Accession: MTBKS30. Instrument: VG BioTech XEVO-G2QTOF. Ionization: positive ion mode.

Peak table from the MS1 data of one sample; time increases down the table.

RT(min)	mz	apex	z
4.68	593.298	2.2e2	-
4.68	154.990	1.8e2	-
4.68	202.955	1.4e2	-
4.68	424.291	1.4e2	-
4.69	327.231	3.8e2	-
4.69	459.305	2.5e2	-
4.69	128.952	2.4e2	-
4.69	199.991	1.5e2	-
4.69	608.269	1.4e2	-
4.69	171.148	1.3e2	-
4.69	110.521	1.2e2	-
4.69	143.069	3.0e2	-
4.69	405.274	2.1e2	-
4.69	139.987	1.5e2	-
4.70	171.992	2.2e2	-
4.70	457.202	2.0e2	-
4.70	738.343	1.3e2	-
4.70	552.236	4.6e2	-
4.70	143.104	1.6e2	-
4.70	253.144	1.6e2	-
4.70	425.258	1.6e2	-
4.70	443.277	1.4e2	-
4.70	185.116	1.4e2	-
4.70	391.156	1.3e2	-
4.71	569.237	4.1e2	-
4.71	365.154	2.2e2	-
4.71	535.217	1.4e2	-
4.71	365.138	4.8e2	1
4.71	345.244	3.5e2	-
4.71	737.349	1.3e2	-
4.71	181.125	1.3e2	-
4.71	487.262	1.3e2	-
4.72	534.227	4.3e2	-
4.72	381.140	2.4e2	-
4.72	185.079	1.6e2	-
4.72	427.320	1.5e2	-
4.72	327.236	3.7e2	-
4.72	552.244	3.4e2	-
4.72	409.161	2.9e2	-
4.72	188.959	1.5e2	-
4.72	195.135	1.3e2	-
4.72	309.215	1.3e2	-
4.73	409.174	3.6e2	-
4.73	553.223	1.6e2	-
4.73	425.273	1.6e2	-
4.73	130.008	4.1e2	-
4.73	552.227	2.8e2	-
4.73	190.958	1.8e2	-
4.73	139.073	1.7e2	-
4.73	211.138	1.4e2	-
4.73	184.985	1.4e2	-
4.74	130.966	4.4e2	-
4.74	455.277	2.5e2	-
4.74	408.272	1.7e2	-
4.74	502.264	1.5e2	-
4.74	567.244	1.4e2	-
4.74	199.990	1.3e2	-
4.74	111.520	1.3e2	-
4.74	130.968	2.8e2	-
4.74	439.272	2.4e2	-
4.74	473.275	1.8e2	-
4.74	365.149	2.5e2	-
4.74	737.324	2.2e2	-
4.74	327.230	2.0e2	-
4.74	133.099	1.9e2	-
4.74	192.147	1.5e2	-
4.74	421.184	4.7e2	-
4.74	456.278	1.8e2	-
4.74	125.092	1.4e2	-
4.75	209.153	2.5e2	-
4.75	153.131	1.5e2	-
4.75	269.186	1.4e2	-
4.75	518.328	3.1e2	-
4.75	182.985	1.8e2	-
4.75	407.251	3.5e2	-
4.75	551.249	2.5e2	-
4.75	154.988	1.9e2	-
4.76	143.038	2.5e2	-
4.76	165.127	1.6e2	-
4.76	211.136	1.3e2	-
4.76	139.109	1.3e2	-
4.76	407.293	2.1e2	-
4.76	551.214	1.8e2	-
4.76	169.973	1.7e2	-
4.76	783.376	1.6e2	-
4.76	723.371	1.5e2	-
4.76	511.228	3.5e2	-
4.76	549.208	1.5e2	-
4.76	457.288	1.4e2	-
4.77	783.388	2.2e2	-
4.77	90.504	2.2e2	-
4.77	473.267	1.9e2	-
4.77	457.277	1.6e2	-
4.77	425.311	1.4e2	-
4.78	163.039	2.4e2	-
4.78	723.347	2.1e2	-
4.78	454.267	2.0e2	-
4.78	567.233	2.0e2	-
4.78	456.272	1.7e2	-
4.78	441.286	2.8e2	-
4.78	439.288	2.1e2	-
4.78	443.286	1.7e2	-
4.78	113.962	1.7e2	-
4.78	625.200	1.4e2	-
4.78	721.333	1.3e2	-
4.79	459.305	2.9e2	-
4.79	188.957	1.7e2	-
4.79	531.195	1.4e2	-
4.79	151.072	2.0e2	-
4.79	205.070	2.0e2	-
4.79	590.276	1.8e2	-
4.79	153.128	1.6e2	-
4.79	648.213	1.4e2	-
4.80	187.095	4.4e2	-
4.80	151.075	3.8e2	-
4.80	435.249	2.6e2	-
4.80	329.248	2.3e2	-
4.80	459.321	1.8e2	-
4.80	551.220	1.6e2	-
4.80	610.304	1.6e2	-
4.80	123.078	1.8e2	-
4.80	141.093	1.7e2	-
4.83	607.271	2.6e2	-
4.83	187.060	2.4e2	-
4.83	405.285	2.2e2	-
4.84	438.198	4.5e2	-
4.84	438.185	3.9e2	-
4.84	439.203	2.9e2	-
4.84	130.005	2.6e2	-
4.84	309.210	1.8e2	-
4.84	199.989	1.8e2	-
4.84	625.307	1.8e2	-
4.84	155.107	2.2e2	-
4.84	567.224	3.4e2	1
4.84	721.343	1.5e2	-
4.84	381.146	1.4e2	-
4.85	551.229	3.7e2	-
4.85	405.275	1.8e2	-
4.85	182.985	2.0e2	-
4.85	141.955	1.6e2	-
4.85	102.011	1.6e2	-
4.85	102.034	1.3e2	-
4.85	457.200	1.3e2	-
4.85	603.351	3.2e2	-
4.85	125.096	2.6e2	-
4.85	191.144	2.5e2	-
4.85	171.991	2.0e2	-
4.85	423.286	4.7e2	-
4.85	497.188	3.7e2	-
4.85	549.217	2.8e2	-
4.85	442.312	2.2e2	-
4.85	153.125	1.8e2	-
4.85	607.283	1.6e2	-
4.86	421.269	3.2e2	-
4.86	457.210	2.7e2	-
4.86	169.979	2.6e2	-
4.86	504.282	2.6e2	-
4.86	207.158	1.8e2	-
4.87	405.271	3.0e2	-
4.87	154.993	1.6e2	-
4.87	610.317	1.4e2	-
4.87	130.966	3.4e2	-
4.87	606.252	2.3e2	-
4.87	128.954	2.0e2	-
4.87	119.082	1.6e2	-
4.87	177.054	1.6e2	-
4.87	143.106	1.3e2	-
4.87	190.954	1.3e2	-
4.88	169.975	3.2e2	-
4.88	537.250	2.8e2	-
4.88	135.118	2.7e2	-
4.88	175.147	2.5e2	-
4.88	439.280	2.4e2	-
4.88	109.099	1.5e2	-
4.88	119.086	1.5e2	-
4.88	531.209	1.4e2	-
4.88	186.957	2.9e2	-
4.88	308.090	2.8e2	-
4.88	194.158	2.4e2	-
4.88	455.259	2.0e2	-
4.89	212.173	3.3e2	-
4.89	624.273	2.0e2	-
4.89	175.154	1.8e2	-
4.89	199.989	1.7e2	-
4.89	592.286	4.5e2	-
4.89	792.338	3.0e2	-
4.89	455.271	2.9e2	-
4.89	537.268	1.4e2	-
4.89	90.507	1.3e2	-
4.90	583.218	2.2e2	-
4.90	125.097	1.8e2	-
4.90	601.346	1.7e2	-
4.90	147.933	1.3e2	-
4.90	379.166	1.3e2	-
4.90	585.257	1.2e2	-
4.91	567.223	3.5e2	-
4.91	811.376	1.5e2	-
4.91	195.136	1.4e2	-
4.91	810.358	4.7e2	-
4.91	810.326	3.9e2	-
4.91	193.163	3.6e2	-
4.91	565.209	3.1e2	1
4.91	550.224	1.4e2	-
4.92	184.985	2.4e2	-
4.92	792.354	2.0e2	-
4.92	378.659	1.7e2	-
4.92	425.161	2.3e2	-
4.92	794.353	2.0e2	-
4.92	426.306	1.5e2	-
4.93	531.202	1.4e2	-
4.93	187.095	1.3e2	-
4.93	547.198	3.9e2	-
4.93	130.008	2.7e2	-
4.93	585.233	2.1e2	-
4.93	440.249	2.0e2	-
4.93	130.963	1.9e2	-
4.93	143.038	1.8e2	-
4.93	281.228	1.5e2	-
4.93	111.520	1.5e2	-
4.93	255.174	1.3e2	-
4.93	677.316	2.0e2	-
4.93	387.267	1.8e2	-
4.93	487.273	1.8e2	-
4.93	421.236	1.6e2	-
4.93	604.354	1.3e2	-
4.93	329.244	1.3e2	-
4.93	792.315	1.3e2	-
4.93	583.232	1.3e2	-
4.94	328.237	3.2e2	-
4.94	443.306	2.3e2	-
4.94	467.232	1.9e2	-
4.94	721.348	1.8e2	-
4.94	461.177	1.6e2	-
4.94	311.229	1.6e2	-
4.94	549.217	3.6e2	1
4.94	163.039	3.0e2	-
4.94	149.929	1.4e2	-
4.95	469.259	1.2e2	-
4.95	169.978	3.0e2	-
4.96	551.240	2.4e2	-
4.96	205.075	2.1e2	-
4.96	267.172	1.6e2	-
4.96	169.121	1.5e2	-
4.96	155.108	1.3e2	-
4.96	154.989	1.3e2	-
4.96	365.131	3.6e2	-
4.96	792.334	2.8e2	1
4.96	626.285	2.2e2	-
4.96	128.954	1.6e2	-
4.96	111.523	1.4e2	-
4.97	442.297	4.7e2	-
4.97	812.368	4.6e2	-
4.97	309.219	3.3e2	1
4.97	576.300	3.3e2	-
4.97	125.096	2.6e2	-
4.97	552.237	2.3e2	-
4.97	387.661	2.3e2	-
4.97	645.350	1.5e2	-
5.00	881.378	3.2e2	-
5.00	427.320	3.0e2	1
5.00	405.267	2.9e2	-
5.00	367.123	1.9e2	-
5.00	424.285	1.7e2	-
5.00	147.932	1.6e2	-
5.00	454.265	1.6e2	-
5.02	187.060	4.3e2	-
5.02	127.041	2.7e2	-
5.02	471.280	2.2e2	-
5.02	756.334	2.1e2	-
5.02	109.028	1.9e2	-
5.02	184.982	1.7e2	-
5.02	755.350	1.6e2	-
5.02	435.248	1.4e2	-
5.02	367.131	1.4e2	-
5.02	433.235	1.3e2	-
5.03	437.266	3.2e2	-
5.03	536.235	2.7e2	-
5.03	409.267	1.2e2	-
5.04	309.211	3.0e2	-
5.04	145.048	1.6e2	-
5.04	1029.493	1.4e2	-
5.04	735.321	1.4e2	-
5.04	473.282	2.7e2	-
5.04	185.080	1.3e2	-
5.04	127.037	2.3e2	-
5.04	148.061	1.5e2	-
5.04	147.929	1.4e2	-
5.05	583.218	3.6e2	1
5.05	608.290	3.1e2	1
5.05	518.335	2.2e2	-
5.05	409.132	1.5e2	-
5.05	149.934	1.5e2	-
5.05	570.241	1.6e2	-
5.05	457.282	1.6e2	-
5.05	171.999	1.3e2	-
5.05	130.007	3.1e2	-
5.05	569.229	2.6e2	-
5.05	163.042	2.1e2	-
5.05	199.990	2.0e2	-
5.05	511.223	1.9e2	-
5.05	130.050	1.6e2	-
5.05	795.339	1.5e2	1
5.06	125.097	2.4e2	-
5.06	755.336	2.0e2	-
5.06	186.959	1.9e2	-
5.06	143.042	1.8e2	-
5.06	327.235	1.8e2	-
5.06	123.081	1.7e2	-
5.06	417.242	1.7e2	-
5.06	592.306	1.5e2	-
5.06	534.236	2.9e2	-
5.06	608.260	2.6e2	-
5.06	666.294	2.0e2	-
5.06	407.263	1.4e2	-
5.07	455.278	4.2e2	-
5.07	469.265	1.8e2	-
5.07	179.050	1.6e2	-
5.07	479.223	3.7e2	-
5.07	423.278	3.6e2	-
5.07	437.259	2.0e2	-
5.07	453.254	1.7e2	-
5.07	536.220	1.4e2	-
5.08	739.328	2.7e2	-
5.08	737.332	2.2e2	-
5.08	535.209	1.9e2	-
5.08	740.350	2.7e2	-
5.08	184.983	1.4e2	-
5.08	665.319	4.0e2	-
5.08	569.238	3.6e2	-
5.08	435.257	3.2e2	-
5.08	125.093	2.1e2	-
5.09	795.366	3.8e2	-
5.09	417.232	1.5e2	-
5.09	141.091	1.4e2	-
5.09	552.211	1.7e2	-
5.09	452.250	1.3e2	-
5.10	186.955	2.3e2	-
5.10	549.200	1.9e2	-
5.10	739.359	2.7e2	-
5.10	182.985	2.1e2	-
5.10	177.054	1.9e2	-
5.10	647.311	1.6e2	-
5.10	155.105	1.4e2	-
5.10	417.238	1.4e2	-
5.11	169.121	1.4e2	-
5.11	147.933	1.4e2	-
5.11	128.948	3.0e2	-
5.11	737.318	1.4e2	-
5.11	153.128	1.7e2	-
5.11	148.058	1.3e2	-
5.12	550.214	1.8e2	-
5.12	202.954	1.3e2	-
5.12	113.964	1.2e2	-
5.12	147.928	2.6e2	-
5.12	102.013	2.3e2	-
5.12	199.987	1.9e2	-
5.12	139.110	1.8e2	-
5.12	237.135	1.6e2	-
5.12	110.019	4.4e2	-
5.12	739.345	1.7e2	-
5.12	171.151	1.5e2	-
5.12	143.036	1.4e2	-
5.13	583.220	2.3e2	-
5.13	553.248	1.7e2	-
5.13	753.319	1.5e2	-
5.13	531.196	1.5e2	-
5.13	583.234	1.4e2	-
5.13	567.237	3.6e2	-
5.13	139.986	1.3e2	-
5.13	143.039	2.3e2	-
5.13	459.312	1.5e2	-
5.13	141.960	1.3e2	-
5.13	254.155	4.6e2	-
5.13	171.991	1.6e2	-
5.13	155.110	1.5e2	-
5.14	441.303	3.8e2	-
5.14	237.127	2.4e2	-
5.14	677.278	1.6e2	-
5.14	698.398	1.4e2	-
5.16	423.279	4.2e2	1
5.16	149.930	1.5e2	-
5.16	163.036	1.5e2	-
5.16	551.203	1.6e2	-
5.16	677.295	1.3e2	-
5.17	467.234	2.3e2	-
5.17	565.206	2.0e2	-
5.17	421.267	1.6e2	-
5.17	443.279	1.9e2	-
5.17	90.502	1.6e2	-
5.17	139.987	1.6e2	-
5.17	427.323	1.5e2	-
5.17	553.242	1.6e2	-
5.18	186.953	2.8e2	-
5.18	267.175	2.6e2	1
5.18	153.125	2.2e2	-
5.18	573.266	2.1e2	-
5.18	387.253	1.4e2	-
5.18	113.017	1.4e2	-
5.18	504.348	1.4e2	-
5.18	314.135	3.6e2	-
